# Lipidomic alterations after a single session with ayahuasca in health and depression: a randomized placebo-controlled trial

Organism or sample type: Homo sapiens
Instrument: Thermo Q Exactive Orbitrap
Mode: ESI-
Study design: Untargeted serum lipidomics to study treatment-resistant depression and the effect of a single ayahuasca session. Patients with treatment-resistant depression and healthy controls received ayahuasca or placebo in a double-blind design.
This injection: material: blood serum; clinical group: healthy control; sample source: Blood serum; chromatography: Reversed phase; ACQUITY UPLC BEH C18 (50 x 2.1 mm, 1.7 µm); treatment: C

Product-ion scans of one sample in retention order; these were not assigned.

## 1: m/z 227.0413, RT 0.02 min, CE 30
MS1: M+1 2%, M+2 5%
59.0138[999], 167.0201[31]

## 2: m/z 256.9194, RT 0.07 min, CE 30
80.9168[86], 82.9542[740], 84.9513[88], 154.9470[42], 255.1970[36], 255.2330[999]

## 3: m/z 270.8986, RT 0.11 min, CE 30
59.0138[576], 87.0086[39], 94.9808[95], 96.9601[999], 116.9286[70], 210.9054[86], 232.9244[83], 252.9154[209],
269.2127[149], 269.2485[288], 270.8981[56]

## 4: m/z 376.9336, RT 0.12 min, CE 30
59.0139[31], 82.9542[84], 96.9602[99], 124.9913[999], 208.9755[48], 217.0034[31], 226.9868[464], 227.9871[72],
317.0372[122], 318.0371[39]

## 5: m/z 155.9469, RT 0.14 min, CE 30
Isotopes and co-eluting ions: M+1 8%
59.0138[999], 60.0170[30], 94.9805[32], 96.9601[73], 113.0609[43], 155.9467[86]

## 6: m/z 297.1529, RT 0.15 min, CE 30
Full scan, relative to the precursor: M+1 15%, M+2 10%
59.0138[999], 82.9542[39], 96.9598[40], 124.9913[403], 149.0095[36], 183.0115[30], 239.0597[102], 297.1529[421]

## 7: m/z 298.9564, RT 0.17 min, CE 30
59.0138[999], 96.9600[32], 124.9914[258], 239.0598[80], 297.1530[111], 297.2454[46]

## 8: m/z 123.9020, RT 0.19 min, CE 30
96.9600[999], 123.9020[97]

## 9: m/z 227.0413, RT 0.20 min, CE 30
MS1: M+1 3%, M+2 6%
59.0138[999], 167.0201[35]

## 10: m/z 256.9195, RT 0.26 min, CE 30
80.9168[60], 82.9541[850], 84.9512[109], 154.9474[84], 172.9577[59], 196.9939[41], 255.1981[42], 255.2329[999]

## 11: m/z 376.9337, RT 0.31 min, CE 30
59.0138[57], 61.9882[40], 82.9542[202], 96.9601[112], 124.9914[999], 208.9769[64], 226.9869[569], 227.9870[130],
274.8820[35], 314.8743[57], 317.0374[127], 318.0381[59]

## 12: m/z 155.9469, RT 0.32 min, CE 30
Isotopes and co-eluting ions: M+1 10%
59.0138[999], 60.0170[37], 94.9805[35], 96.9600[48], 155.9468[114]

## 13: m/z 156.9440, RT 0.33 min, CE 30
59.0138[999], 60.0170[75], 91.9173[37], 94.9805[40], 96.9601[63], 113.0609[37], 113.0967[31], 154.9473[592],
156.9437[119]

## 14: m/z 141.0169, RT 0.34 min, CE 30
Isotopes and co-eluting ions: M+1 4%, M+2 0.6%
59.0138[999]

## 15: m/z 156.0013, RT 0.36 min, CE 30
59.0138[999], 60.0172[31], 96.9600[36], 113.0607[34]

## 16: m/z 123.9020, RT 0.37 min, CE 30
96.9601[999], 123.9020[208]

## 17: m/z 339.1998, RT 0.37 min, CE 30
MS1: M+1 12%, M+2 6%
59.0139[32], 61.9882[24], 82.9543[116], 84.9512[543], 86.9552[17], 87.0088[19], 124.9913[24], 183.0122[66],
189.8741[17], 209.9423[18], 339.1996[999]

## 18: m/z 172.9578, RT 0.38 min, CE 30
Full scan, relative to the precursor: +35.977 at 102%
154.9473[999], 155.9468[115], 172.9578[136]

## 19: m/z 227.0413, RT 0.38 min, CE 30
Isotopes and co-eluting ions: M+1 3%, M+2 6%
59.0138[999], 167.0199[39]

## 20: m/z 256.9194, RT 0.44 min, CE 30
82.9541[589], 84.9512[67], 154.9472[155], 172.9577[112], 173.9565[30], 255.1973[40], 255.2329[999]

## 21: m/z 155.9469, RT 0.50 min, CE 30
59.0138[999], 94.9807[31], 155.9467[55]

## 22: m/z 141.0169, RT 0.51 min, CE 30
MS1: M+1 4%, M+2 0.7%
59.0138[999]

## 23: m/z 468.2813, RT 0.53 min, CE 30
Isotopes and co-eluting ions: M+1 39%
59.0138[335], 61.9883[999], 274.8806[91], 292.8913[203], 352.8585[34], 370.8687[541], 389.2554[31], 406.2884[34],
407.2812[43]

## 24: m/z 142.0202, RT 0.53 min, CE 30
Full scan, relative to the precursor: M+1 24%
59.0138[999]

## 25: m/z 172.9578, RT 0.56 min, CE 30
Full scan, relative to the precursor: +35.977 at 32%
154.9473[999], 155.9468[108], 172.9577[136]

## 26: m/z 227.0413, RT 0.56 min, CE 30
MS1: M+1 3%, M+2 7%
59.0138[999], 167.0201[39]

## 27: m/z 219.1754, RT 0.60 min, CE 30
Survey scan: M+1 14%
54.9195[5], 59.0138[159], 60.0170[11], 61.9882[9], 87.0087[7], 154.9473[26], 156.9437[7], 157.9435[7],
172.9576[27], 174.9923[50], 175.9960[18], 178.9853[9], 217.0030[29], 219.1752[999]

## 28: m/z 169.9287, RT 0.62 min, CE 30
61.9883[999], 76.9700[32], 82.9541[749], 84.9512[738], 125.0970[163], 127.1129[46], 134.8652[47], 150.9889[61],
153.0918[37], 168.0181[37]

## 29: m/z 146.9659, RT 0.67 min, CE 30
61.9883[999]

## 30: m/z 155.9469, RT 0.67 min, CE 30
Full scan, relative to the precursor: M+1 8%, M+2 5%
59.0138[999], 155.9469[89]

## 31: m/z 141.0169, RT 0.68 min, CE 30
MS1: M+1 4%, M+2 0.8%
59.0138[999]

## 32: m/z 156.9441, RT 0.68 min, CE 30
59.0138[999], 60.0170[41], 154.9473[411], 156.9441[93]

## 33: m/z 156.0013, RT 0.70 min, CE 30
59.0138[999]

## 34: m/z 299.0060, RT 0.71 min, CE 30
59.0138[999], 174.9923[68], 217.0029[231], 239.0588[63], 297.1532[54], 297.2443[56]

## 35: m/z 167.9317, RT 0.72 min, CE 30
61.9883[745], 76.9700[157], 82.9541[999], 84.9512[114], 94.9805[53], 125.0971[71], 149.0094[127], 150.9887[68],
167.9317[37]

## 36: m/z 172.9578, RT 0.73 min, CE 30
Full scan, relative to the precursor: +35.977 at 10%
87.0034[246], 154.9473[999], 155.9468[114], 172.9578[124]

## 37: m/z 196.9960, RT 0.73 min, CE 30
59.0138[109], 86.0071[174], 87.0034[999]

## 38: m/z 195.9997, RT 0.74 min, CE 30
59.0138[95], 86.0071[214], 87.0034[999]

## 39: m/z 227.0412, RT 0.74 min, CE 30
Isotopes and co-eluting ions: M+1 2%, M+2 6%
59.0138[999], 167.0198[38]

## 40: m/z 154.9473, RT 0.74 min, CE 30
59.0138[999], 154.9473[612]

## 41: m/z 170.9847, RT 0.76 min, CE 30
61.9883[100], 84.9512[118], 86.0071[184], 87.0034[932], 154.9473[999]

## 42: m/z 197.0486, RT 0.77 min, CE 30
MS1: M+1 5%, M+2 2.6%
59.0138[422], 86.0072[160], 87.0035[999], 103.9766[53], 112.9857[40]

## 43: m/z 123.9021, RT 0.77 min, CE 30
59.0138[305], 61.9883[411], 94.0297[35], 96.9601[999], 123.9020[819]

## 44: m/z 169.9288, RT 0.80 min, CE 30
61.9883[999], 82.9542[721], 84.9512[742], 86.0071[37], 89.0245[39], 125.0971[131], 127.0761[33], 150.9890[32]

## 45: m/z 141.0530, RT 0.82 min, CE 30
59.0138[999]

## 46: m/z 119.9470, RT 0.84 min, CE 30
59.0138[164], 61.9883[999], 93.0346[51]

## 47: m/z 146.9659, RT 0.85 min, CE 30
61.9883[999]

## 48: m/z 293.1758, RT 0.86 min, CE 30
59.0136[33], 71.0138[92], 192.1156[37], 214.9142[98], 220.1467[357], 221.1544[999], 222.1579[174], 232.9245[627],
233.9238[118], 234.9216[80], 236.1052[966], 237.1090[137], 274.8809[583], 275.8806[165], 276.8776[93], 293.1761[141]

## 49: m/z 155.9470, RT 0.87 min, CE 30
59.0138[999], 155.9468[61]

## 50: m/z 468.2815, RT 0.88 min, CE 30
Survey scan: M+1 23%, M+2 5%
59.0138[636], 60.0170[32], 61.9883[999], 141.0170[230], 370.8701[55], 389.2558[46], 406.2888[84], 407.2855[51]

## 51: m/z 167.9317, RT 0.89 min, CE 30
61.9883[748], 76.9700[99], 82.9541[999], 84.9512[112], 94.9807[33], 125.0972[56], 149.0094[84], 150.9886[48],
167.9315[40]

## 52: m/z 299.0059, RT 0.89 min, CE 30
59.0138[999], 174.9924[97], 217.0028[416], 218.0070[34], 239.0594[55], 297.1533[62], 297.2451[53]

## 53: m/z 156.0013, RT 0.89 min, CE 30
59.0138[999]

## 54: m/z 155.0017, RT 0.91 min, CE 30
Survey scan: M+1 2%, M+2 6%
59.0138[999], 60.0169[35]

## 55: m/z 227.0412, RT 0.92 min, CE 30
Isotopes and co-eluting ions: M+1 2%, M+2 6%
59.0138[999], 167.0202[40]

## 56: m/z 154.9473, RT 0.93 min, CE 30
59.0138[999], 154.9473[639]

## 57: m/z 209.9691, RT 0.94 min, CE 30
59.0139[68], 61.9883[104], 96.9600[99], 124.9913[999], 127.0016[90], 154.9474[45], 167.0200[97], 172.9577[52]

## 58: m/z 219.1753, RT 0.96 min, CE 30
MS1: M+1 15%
59.0138[129], 60.0170[8], 61.9884[7], 154.9476[22], 156.9441[10], 172.9572[22], 174.9923[35], 175.9958[12],
217.0034[20], 219.1752[999]

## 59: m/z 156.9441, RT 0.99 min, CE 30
59.0138[999], 60.0170[34], 154.9472[254], 156.9433[59]

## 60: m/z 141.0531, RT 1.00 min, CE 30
59.0138[999]

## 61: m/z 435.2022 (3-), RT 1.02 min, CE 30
194.9407[39], 227.1075[48], 254.9068[64], 270.9267[90], 272.9268[40], 274.8815[86], 292.8914[69], 301.1440[100],
314.8723[47], 334.9377[81], 352.8581[45], 354.8650[104], 356.9198[70], 370.8684[999], 371.8684[253], 372.8670[244],
375.1823[39], 377.0065[50], 392.8506[570], 393.8500[191], 394.8485[128], 418.8588[67]

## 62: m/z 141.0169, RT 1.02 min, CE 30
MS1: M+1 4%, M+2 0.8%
59.0138[999]

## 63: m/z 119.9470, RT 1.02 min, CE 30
59.0138[197], 61.9883[999], 93.0345[64]
